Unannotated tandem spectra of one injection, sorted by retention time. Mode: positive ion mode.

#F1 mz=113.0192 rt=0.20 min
strong (>30%): 95.0082 113.0185
medium (5-30%): 68.9823 76.9945 84.9590 98.9764
weak (<5%): 75.0035 76.9264 95.0605

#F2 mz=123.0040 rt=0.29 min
strong (>30%): 123.0030
medium (5-30%): 58.9504 76.9951 79.0512 95.0081 102.9685 104.9683 104.9967
weak (<5%): 60.9894 62.9805 77.0209 78.9483 80.9900 104.9288 110.0714

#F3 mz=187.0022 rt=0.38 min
strong (>30%): 108.9661 110.9775 118.9612 122.9482 137.0015 138.9809 140.9236 140.9596 150.9122 155.9126 168.9555 168.9897
medium (5-30%): 84.9596 94.9661 112.9226 136.9792 150.9448 152.9004 154.9715 155.1763 158.9293 168.8796

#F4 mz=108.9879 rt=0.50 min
strong (>30%): 79.0130 80.9934 99.9531 108.9857
medium (5-30%): 80.9291 83.9534 90.9793 91.0177 107.0056
weak (<5%): 99.9842 100.9601

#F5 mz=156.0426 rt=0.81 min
strong (>30%): 89.9695 96.9933 112.0506 118.9200 120.0070 156.0445
medium (5-30%): 62.9268 107.9535 116.9275 119.9603 144.9454
weak (<5%): 118.9424

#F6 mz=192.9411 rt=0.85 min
strong (>30%): 84.9594
medium (5-30%): 56.9659 58.0658 93.0127 100.9307 100.9887 102.9446 116.9317 132.9939 142.9540 156.9617 164.9596 174.9659 192.9379
weak (<5%): 85.0223 96.0728 112.9631 113.0193 123.9476 165.8840 174.9383 175.0062

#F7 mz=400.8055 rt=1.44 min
strong (>30%): 364.8307 400.8084
medium (5-30%): 224.8844 282.8432 354.8461
weak (<5%): 281.0237 288.1894 302.8582 342.7937 362.8242 364.7730 364.8912 365.2455 365.8989 367.8966 383.0838

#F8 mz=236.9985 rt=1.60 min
strong (>30%): 200.9749 236.9984
medium (5-30%): 80.9473 118.9715 200.8898 218.9876
weak (<5%): 105.1011 118.9830 119.0068 178.8851 220.0171

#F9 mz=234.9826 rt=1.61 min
strong (>30%): 162.9971 234.9833
medium (5-30%): 61.0390
weak (<5%): 80.9465 104.9951 115.0364 136.9315 142.9454 163.8216 191.7991

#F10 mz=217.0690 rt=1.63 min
strong (>30%): 217.0694
medium (5-30%): 98.9806 136.9326
weak (<5%): 105.9006 138.9248

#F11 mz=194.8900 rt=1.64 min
strong (>30%): 194.8896
medium (5-30%): 82.9413 135.0439 176.8687
weak (<5%): 177.0310

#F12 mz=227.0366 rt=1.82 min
strong (>30%): 115.0064 150.9815
medium (5-30%): 56.9648 96.9976
weak (<5%): 74.9299 151.0280 191.0567

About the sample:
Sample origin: Mus musculus
Instrument: 6545 Q-TOF LC/MS
This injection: extract: chloroform-methanol-water (1:3:1); material: bronchoalveolar lavage fluid; latitude and longitude as deposited: 40.00 N, 83.02 W; health: healthy; treatment: no ARDS, untreated
Data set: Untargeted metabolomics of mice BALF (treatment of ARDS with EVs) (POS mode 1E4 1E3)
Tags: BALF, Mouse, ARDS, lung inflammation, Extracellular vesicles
